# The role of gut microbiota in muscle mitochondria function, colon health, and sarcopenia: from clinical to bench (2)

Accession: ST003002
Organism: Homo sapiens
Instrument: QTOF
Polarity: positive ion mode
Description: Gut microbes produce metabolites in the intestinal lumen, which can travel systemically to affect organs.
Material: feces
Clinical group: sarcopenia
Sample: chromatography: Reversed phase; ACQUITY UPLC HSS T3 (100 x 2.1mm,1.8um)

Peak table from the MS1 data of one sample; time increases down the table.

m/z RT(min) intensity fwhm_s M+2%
176.070 4.07 9.1e2 3 -
206.081 4.07 7.2e2 3 -
367.116 4.07 6.7e2 3 -
244.028 4.07 6.2e2 4 -
773.282 4.07 6.0e2 3 -
458.221 4.07 4.4e2 2 -
331.163 4.07 4.0e2 5 -
134.060 4.07 3.5e2 2 -
118.066 4.07 3.1e2 2 -
438.201 4.08 1.3e3 4 -
299.140 4.08 8.9e2 4 -
327.264 4.08 6.9e2 4 -
349.118 4.08 5.6e2 3 -
307.114 4.08 5.0e2 5 -
275.119 4.08 2.5e2 2 -
468.305 4.09 4.3e2 9 -
311.146 4.09 3.1e2 3 -
380.199 4.09 4.0e2 2 -
331.081 4.10 1.7e3 5 -
369.202 4.10 7.6e2 2 -
227.092 4.10 6.6e2 2 -
193.122 4.10 5.0e2 5 -
361.247 4.10 4.5e2 3 -
309.169 4.10 4.4e2 5 -
420.201 4.10 4.3e2 4 -
584.355 4.10 3.5e2 2 -
109.101 4.11 6.3e2 3 -
269.137 4.11 5.4e2 5 -
124.076 4.11 3.2e2 3 -
440.217 4.12 1.7e3 8 -
484.281 4.12 1.3e3 3 -
226.159 4.12 1.0e3 4 -
597.327 4.12 4.4e2 7 -
394.257 4.12 3.3e2 6 -
227.163 4.12 3.3e2 2 -
283.153 4.12 3.2e2 5 -
444.251 4.13 8.6e2 4 -
141.023 4.13 5.0e2 2 -
445.249 4.13 3.7e2 3 -
828.513 4.14 9.6e2 2 -
277.107 4.14 7.2e2 3 -
253.104 4.14 6.4e2 4 -
285.131 4.14 5.5e2 4 -
239.163 4.14 4.6e2 31 -
183.085 4.14 4.4e2 8 -
423.274 4.14 4.2e2 2 -
408.164 4.14 3.8e2 3 -
165.090 4.14 3.6e2 4 -
815.348 4.14 3.5e2 3 -
155.070 4.14 3.2e2 5 -
375.130 4.14 8.5e2 5 -
695.323 4.14 5.9e2 4 -
299.088 4.14 4.4e2 2 -
305.150 4.14 4.0e2 4 -
423.131 4.14 3.7e2 2 -
313.162 4.14 2.3e2 4 -
607.309 4.15 2.3e2 3 -
383.212 4.16 5.6e2 6 -
606.368 4.16 4.5e2 4 -
385.219 4.16 3.1e2 4 -
277.141 4.16 2.8e2 3 -
341.167 4.16 2.6e2 4 -
365.126 4.17 6.0e2 3 -
237.148 4.17 5.6e2 33 -
353.206 4.17 5.4e2 3 -
230.073 4.17 5.3e2 3 -
608.846 4.17 4.4e2 2 -
363.151 4.17 4.0e2 2 -
775.297 4.17 3.7e2 10 -
175.028 4.17 3.3e2 6 -
299.142 4.18 3.4e2 2 -
631.309 4.18 2.7e2 3 -
327.126 4.19 9.1e2 2 -
247.099 4.19 3.6e2 3 -
241.170 4.19 3.5e2 4 -
369.202 4.19 3.0e2 2 -
386.185 4.19 8.5e2 3 -
872.539 4.19 5.7e2 2 -
396.231 4.19 5.5e2 3 -
238.075 4.19 4.5e2 4 -
492.233 4.19 3.8e2 2 -
394.215 4.19 3.6e2 2 -
405.199 4.19 3.3e2 4 -
102.969 4.19 3.2e2 16 -
329.122 4.19 2.6e2 2 -
162.089 4.20 1.0e3 5 -
279.158 4.20 5.1e2 41 -
445.288 4.20 5.0e2 2 -
377.166 4.20 4.3e2 14 -
111.068 4.20 4.1e2 5 -
258.133 4.20 3.0e2 5 -
79.055 4.20 2.6e2 5 -
628.381 4.21 5.6e2 3 -
436.248 4.21 5.3e2 4 -
269.136 4.21 3.6e2 4 -
442.233 4.22 1.3e3 5 -
267.120 4.22 7.6e2 9 -
235.132 4.22 5.0e2 17 -
630.859 4.22 4.5e2 4 -
110.060 4.22 4.3e2 5 -
314.110 4.22 3.7e2 3 -
93.070 4.22 3.3e2 7 -
305.185 4.22 2.9e2 5 -
230.138 4.22 2.9e2 5 -
479.169 4.23 9.4e2 3 -
281.175 4.23 6.2e2 40 -
549.172 4.23 5.6e2 2 -
542.200 4.23 5.5e2 3 -
234.110 4.23 3.4e2 3 -
339.190 4.24 1.1e3 3 -
331.162 4.24 1.1e3 5 -
311.146 4.24 5.7e2 8 -
235.096 4.24 4.8e2 2 -
547.156 4.24 4.7e2 2 -
267.157 4.24 3.2e2 8 -
184.097 4.24 8.4e2 3 -
122.096 4.24 3.7e2 4 -
438.284 4.24 3.4e2 3 -
256.964 4.25 9.6e2 16 -
514.290 4.25 5.0e2 4 -
166.087 4.25 4.1e2 4 -
309.180 4.26 1.1e3 5 -
253.143 4.26 8.0e2 19 -
667.331 4.26 6.3e2 8 -
650.394 4.26 5.7e2 3 -
337.166 4.26 4.6e2 9 -
469.778 4.26 4.4e2 2 -
653.297 4.26 3.7e2 2 -
353.165 4.26 2.5e2 3 -
673.282 4.27 9.9e2 3 -
635.306 4.27 8.2e2 6 -
183.101 4.27 6.8e2 2 -
651.301 4.27 6.3e2 3 -
434.206 4.27 6.3e2 4 -
652.872 4.27 5.7e2 4 -
355.092 4.27 5.4e2 3 -
195.137 4.27 4.7e2 22 -
198.112 4.27 4.1e2 2 -
213.148 4.27 3.7e2 4 -
304.189 4.27 3.5e2 2 -
319.161 4.27 3.3e2 3 -
351.190 4.27 3.3e2 4 -
567.315 4.27 3.3e2 2 -
281.117 4.28 1.0e3 3 -
339.121 4.28 8.8e2 3 -
444.259 4.28 6.0e2 3 -
277.141 4.28 2.8e2 5 -
325.163 4.28 2.2e2 5 -
372.155 4.29 4.2e2 2 -
87.044 4.29 3.6e2 4 -
383.217 4.29 1.1e3 3 -
408.084 4.29 1.0e3 4 -
394.258 4.29 9.3e2 3 -
672.409 4.29 6.4e2 4 -
126.091 4.29 4.0e2 6 -
724.389 4.30 1.4e3 4 -
268.106 4.30 7.2e2 3 -
746.371 4.30 3.7e2 4 -
246.124 4.31 1.0e3 3 -
1063.608 4.31 7.7e2 3 -
674.885 4.31 5.4e2 3 -
406.164 4.31 3.9e2 2 -
1041.625 4.31 3.8e2 2 -
722.374 4.32 1.1e3 4 -
489.314 4.32 4.2e2 2 -
319.156 4.32 3.2e2 3 -
301.105 4.34 1.6e3 3 -
279.122 4.34 1.2e3 3 -
726.404 4.34 1.0e3 3 -
696.898 4.34 6.2e2 3 -
130.159 4.34 3.2e2 31 -
694.421 4.34 7.4e2 4 -
101.096 4.34 4.3e2 6 -
264.075 4.34 4.2e2 4 -
57.071 4.34 3.5e2 5 -
587.299 4.35 3.9e2 2 -
392.290 4.36 8.6e2 3 -
83.086 4.36 5.3e2 7 -
331.163 4.36 5.1e2 3 -
184.096 4.37 5.7e2 3 -
55.054 4.37 5.0e2 6 -
716.433 4.37 4.6e2 4 -
718.912 4.37 3.8e2 2 -
675.358 4.38 5.0e2 2 -
697.340 4.39 1.8e3 2 -
468.306 4.39 9.5e2 8 -
375.130 4.39 5.4e2 2 -
334.237 4.39 4.0e2 2 -
500.274 4.39 2.8e2 5 -
363.263 4.39 5.1e2 3 -
434.207 4.39 4.5e2 4 -
341.056 4.39 3.1e2 2 -
507.149 4.40 1.5e3 2 -
367.208 4.40 5.7e2 4 -
405.199 4.40 3.8e2 2 -
729.249 4.41 1.5e3 3 -
727.234 4.41 1.4e3 2 -
269.136 4.41 5.1e2 3 -
383.213 4.41 4.5e2 2 -
391.163 4.41 3.4e2 8 -
492.245 4.42 1.4e3 3 -
408.274 4.42 1.3e3 3 -
227.059 4.42 1.2e3 3 -
341.280 4.42 1.0e3 4 -
148.076 4.42 4.8e2 2 -
651.300 4.42 4.4e2 3 -
659.247 4.42 4.3e2 2 -
233.075 4.42 3.9e2 3 -
297.149 4.43 4.1e2 2 -
335.196 4.44 1.7e3 6 -
365.206 4.44 7.1e2 3 -
721.336 4.44 5.8e2 2 -
738.447 4.44 3.8e2 3 -
667.330 4.44 3.6e2 2 -
610.330 4.44 2.6e2 3 -
715.329 4.44 1.5e3 2 -
484.301 4.44 1.0e3 4 -
307.165 4.44 4.2e2 2 -
126.091 4.44 4.0e2 3 -
383.155 4.44 3.9e2 2 -
321.178 4.45 5.4e2 17 -
226.144 4.45 4.7e2 2 -
455.264 4.46 1.1e3 3 -
693.367 4.46 1.0e3 2 -
303.170 4.46 4.6e2 5 -
760.460 4.46 3.6e2 2 -
575.336 4.47 7.4e2 4 -
367.219 4.47 5.0e2 2 -
336.200 4.47 3.8e2 4 -
363.263 4.48 6.3e2 4 -
539.316 4.48 5.4e2 2 -
163.093 4.48 4.9e2 2 -
453.249 4.48 4.3e2 5 -
485.275 4.48 2.9e2 2 -
162.086 4.48 2.7e2 2 -
236.147 4.49 1.3e3 3 -
220.126 4.49 9.2e2 3 -
275.109 4.49 8.3e2 2 -
176.103 4.49 6.0e2 2 -
633.323 4.49 5.4e2 7 -
240.174 4.49 1.4e3 4 -
724.329 4.49 8.1e2 3 -
195.139 4.49 5.7e2 13 -
146.060 4.50 5.0e2 2 -
406.258 4.50 3.5e2 2 -
383.204 4.50 3.4e2 7 -
314.160 4.51 1.2e3 6 -
306.264 4.51 4.3e2 3 -
82.998 4.51 2.9e2 12 -
336.141 4.52 3.9e2 6 -
577.367 4.52 3.9e2 2 -
645.348 4.53 1.7e3 2 -
377.144 4.53 1.6e3 3 -
307.164 4.53 1.2e3 6 -
715.333 4.53 7.4e2 2 -
329.147 4.53 4.4e2 5 -
187.064 4.53 3.9e2 9 -
482.301 4.53 3.9e2 3 -
95.085 4.53 3.9e2 5 -
227.127 4.53 4.8e2 10 -
130.159 4.53 2.9e2 4 -
420.274 4.54 7.3e2 3 -
255.186 4.54 6.0e2 5 -
127.076 4.54 4.2e2 6 -
367.212 4.55 1.1e3 5 -
223.132 4.55 4.6e2 11 -
627.337 4.55 4.3e2 7 -
155.974 4.55 4.3e2 14 -
643.367 4.55 4.1e2 2 -
99.980 4.55 3.6e2 6 -
235.132 4.56 4.3e2 14 -
374.289 4.56 3.8e2 6 -
337.164 4.56 3.7e2 13 -
87.044 4.56 3.5e2 9 -
641.353 4.57 8.4e2 7 -
211.133 4.57 4.3e2 12 -
610.330 4.57 3.6e2 4 -
309.168 4.57 3.5e2 6 -
281.174 4.57 3.5e2 8 -
599.379 4.57 3.4e2 2 -
479.309 4.57 3.0e2 2 -
102.969 4.57 2.9e2 6 -
722.373 4.57 2.8e2 2 -
351.191 4.58 1.6e3 6 -
309.205 4.58 6.2e2 10 -
194.118 4.58 5.0e2 6 -
317.137 4.58 4.5e2 4 -
277.138 4.58 4.3e2 6 -
255.159 4.58 3.6e2 11 -
349.199 4.58 3.5e2 10 -
293.136 4.58 3.3e2 7 -
597.222 4.58 1.3e3 3 -
373.173 4.58 1.1e3 6 -
184.096 4.58 7.7e2 6 -
226.144 4.58 7.5e2 5 -
377.171 4.59 6.9e2 2 -
108.081 4.59 6.1e2 4 -
448.222 4.59 3.7e2 2 -
267.120 4.59 3.4e2 7 -
216.033 4.60 1.4e3 3 -
196.097 4.60 1.1e3 6 -
175.006 4.60 9.0e2 3 -
667.365 4.60 8.9e2 3 -
166.087 4.60 5.7e2 5 -
156.102 4.60 4.9e2 4 -
95.085 4.60 3.1e2 3 -
213.148 4.60 2.9e2 6 -
235.027 4.61 9.3e2 3 -
180.102 4.61 8.5e2 6 -
659.303 4.61 7.7e2 2 -
151.096 4.61 7.4e2 4 -
663.335 4.61 6.5e2 2 -
357.119 4.61 5.9e2 2 -
637.321 4.61 5.9e2 2 -
333.041 4.61 5.6e2 2 -
194.080 4.61 4.5e2 4 -
245.116 4.61 4.3e2 3 -
301.155 4.61 4.0e2 3 -
297.168 4.61 2.6e2 5 -
625.356 4.61 2.6e2 2 -
303.170 4.62 9.9e2 4 -
257.009 4.62 5.4e2 3 -
343.162 4.62 5.3e2 6 -
279.157 4.62 4.3e2 12 -
133.086 4.62 4.0e2 3 -
224.186 4.62 2.7e2 3 -
615.313 4.63 1.2e3 7 -
408.274 4.63 7.5e2 4 -
269.136 4.63 3.0e2 3 -
312.253 4.63 2.8e2 2 -
212.128 4.64 1.2e3 9 -
295.151 4.64 5.7e2 12 -
267.158 4.64 3.1e2 3 -
187.064 4.64 2.7e2 3 -
575.285 4.65 1.3e3 2 -
391.184 4.65 1.2e3 3 -
256.964 4.65 6.7e2 3 -
212.091 4.65 6.3e2 4 -
126.091 4.65 6.2e2 4 -
244.155 4.65 4.2e2 2 -
222.111 4.65 4.0e2 2 -
173.960 4.65 3.4e2 2 -
621.290 4.66 6.0e2 2 -
616.316 4.67 4.6e2 7 -
631.282 4.68 3.3e2 3 -
317.151 4.68 8.4e2 8 -
336.253 4.74 1.3e3 4 -
267.120 4.74 6.3e2 2 -
639.311 4.74 3.3e2 2 -
319.165 4.75 9.8e2 3 -
647.339 4.77 1.3e3 5 -
336.122 4.78 4.9e2 4 -
353.206 4.80 1.5e3 3 -
359.133 4.80 9.8e2 3 -
679.307 4.80 8.1e2 2 -
303.170 4.80 6.7e2 3 -
953.468 4.80 3.9e2 2 -
196.097 4.81 1.0e3 3 -
352.247 4.81 7.0e2 6 -
305.186 4.82 1.0e3 4 -
345.177 4.82 4.6e2 4 -
502.253 4.83 4.7e2 2 -
327.168 4.83 4.2e2 3 -
130.159 4.83 2.9e2 3 -
295.212 4.83 3.6e2 3 -
624.345 4.84 3.9e2 2 -
450.295 4.84 3.2e2 2 -
173.961 4.86 2.9e2 4 -
107.070 4.86 2.8e2 4 -
405.177 4.89 5.1e2 6 -
211.115 4.90 8.7e2 3 -
450.238 4.90 6.8e2 4 -
351.191 4.92 1.4e3 3 -
263.127 4.92 1.1e3 3 -
321.131 4.92 1.1e3 3 -
130.159 4.92 2.8e2 11 -
373.173 4.93 5.4e2 5 -
387.189 4.93 9.9e2 3 -
355.163 4.93 4.1e2 2 -
319.164 4.93 3.8e2 4 -
232.094 4.95 9.0e2 7 -
647.340 4.96 1.6e3 5 -
390.207 4.96 7.5e2 3 -
422.289 4.97 7.2e2 4 -
755.417 4.97 6.0e2 2 -
313.104 4.98 6.4e2 3 -
241.074 4.98 4.3e2 7 -
334.237 4.99 5.5e2 10 -
340.176 4.99 4.6e2 2 -
229.141 4.99 3.8e2 14 -
229.049 5.01 3.7e2 3 -
409.134 5.02 2.4e2 3 -
381.199 5.03 4.0e2 2 -
99.044 5.03 2.9e2 6 -
198.149 5.03 6.0e2 3 -
252.160 5.04 1.5e3 3 -
623.342 5.04 1.1e3 9 -
321.176 5.04 3.1e2 4 -
267.120 5.05 4.4e2 5 -
589.301 5.05 3.5e2 4 -
